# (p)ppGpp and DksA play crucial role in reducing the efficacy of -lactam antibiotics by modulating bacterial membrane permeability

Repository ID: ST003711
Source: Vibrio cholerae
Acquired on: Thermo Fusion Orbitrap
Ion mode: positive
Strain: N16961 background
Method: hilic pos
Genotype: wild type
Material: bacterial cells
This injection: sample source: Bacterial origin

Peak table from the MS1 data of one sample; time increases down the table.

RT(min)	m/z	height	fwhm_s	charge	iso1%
19.65	313.1435	1.6e4	9	-	-
19.65	458.3842	1.5e4	7	-	-
19.65	356.3160	1.4e4	11	-	-
19.65	336.3261	1.3e4	7	-	-
19.65	316.2847	1.2e4	7	-	-
19.65	321.2061	1.1e4	11	-	-
19.65	110.0714	8.2e3	92	-	-
19.65	133.0795	7.6e3	78	-	-
19.65	303.2895	7.4e3	7	-	-
19.65	118.0652	6.8e3	25	-	-
19.68	356.3524	8.0e4	14	1	27
19.68	338.3418	7.3e4	14	1	26
19.68	384.3473	5.2e4	12	1	23
19.68	149.0598	4.4e4	11	-	-
19.68	253.9795	4.4e4	12	-	-
19.68	388.3422	3.5e4	14	-	-
19.68	352.3211	2.7e4	9	-	-
19.68	176.0932	2.0e4	50	-	-
19.68	359.9834	2.0e4	16	-	-
19.68	442.4004	1.8e4	20	-	-
19.68	507.2280	1.8e4	7	-	-
19.68	237.1962	1.6e4	16	-	-
19.68	402.9556	1.6e4	11	-	-
19.68	701.0053	1.4e4	7	-	-
19.68	425.3052	1.3e4	7	-	-
19.68	300.2898	1.2e4	7	-	-
19.68	390.2771	1.0e4	7	-	-
19.68	298.0574	1.0e4	7	-	-
19.68	320.3160	8.4e3	21	-	-
19.68	310.3105	7.4e3	39	-	-
19.68	412.3899	6.9e3	7	-	-
19.70	367.2381	5.9e4	11	-	-
19.70	394.3083	5.4e4	14	1	23
19.70	429.2403	4.6e4	12	1	37
19.70	409.2716	3.9e4	14	1	24
19.70	414.4055	3.1e4	21	1	25
19.70	422.3031	2.8e4	12	-	-
19.70	191.1040	2.2e4	32	-	-
19.70	362.9741	1.9e4	12	-	-
19.70	148.0250	1.3e4	9	-	-
19.70	311.1642	1.1e4	11	-	-
19.73	125.1074	5.1e4	23	-	-
19.73	150.1125	2.9e4	119	-	-
19.73	98.0714	2.0e4	75	-	-
19.73	269.0995	1.4e4	28	-	-
19.73	122.0965	1.3e4	21	-	-
19.73	170.1540	1.2e4	25	-	-
19.73	224.1070	1.2e4	7	-	-
19.73	569.3638	1.2e4	20	-	-
19.73	457.2715	1.2e4	14	-	-
19.73	235.1230	1.1e4	7	-	-
19.73	449.3374	9.8e3	14	-	-
19.73	399.3470	9.7e3	12	-	-
19.73	175.1635	8.8e3	131	-	-
19.73	159.0917	7.8e3	9	-	-
19.73	416.3735	6.8e3	7	-	-
19.76	384.7722	1.4e4	12	-	-
19.76	243.1829	1.3e4	9	-	-
19.76	111.0666	9.2e3	85	-	-
19.76	145.0761	6.1e3	12	-	-
19.79	353.2224	5.0e4	12	1	26
19.79	531.4079	3.3e4	18	1	29
19.79	344.2658	2.0e4	50	-	-
19.79	444.4049	1.7e4	27	-	-
19.79	447.3471	1.6e4	14	-	-
19.79	127.0867	5.7e3	11	-	-
19.82	462.3612	2.0e4	20	-	-
19.82	427.3783	1.8e4	25	-	-
19.82	97.0762	1.3e4	57	-	-
19.82	308.7720	9.6e3	71	-	-
19.82	334.7903	7.5e3	50	-	-
19.82	315.2531	6.3e3	20	-	-
19.82	394.6549	5.7e3	12	-	-
19.85	483.2906	1.0e4	30	-	-
19.85	485.3028	8.0e3	9	-	-
19.85	328.7356	8.0e3	85	-	-
19.85	156.1384	6.9e3	14	-	-
19.85	133.1336	6.2e3	34	-	-
19.85	96.0445	5.8e3	9	-	-
19.88	181.1699	8.7e4	18	1	15
19.88	153.1387	2.4e4	27	-	-
19.88	169.0761	1.4e4	16	-	-
19.88	362.7145	6.8e3	48	-	-
19.91	237.2326	2.3e4	11	-	-
19.91	111.0918	2.1e4	59	-	-
19.91	223.2169	1.7e4	12	-	-
19.91	690.5071	1.5e4	27	1	43
19.91	716.5223	1.0e4	14	-	-
19.91	537.3949	9.0e3	20	-	-
19.91	221.1384	7.5e3	14	-	-
19.91	101.0962	6.4e3	14	-	-
19.91	101.1074	6.0e3	14	-	-
19.94	195.1856	8.5e4	12	1	15
19.94	663.4538	7.6e4	20	1	44
19.94	139.1230	4.6e4	28	-	-
19.94	515.4130	3.8e4	23	1	38
19.94	209.2013	1.6e4	14	-	-
19.94	573.4661	1.5e4	25	1	39
19.94	386.6939	1.1e4	87	-	-
19.94	257.2475	7.0e3	16	-	-
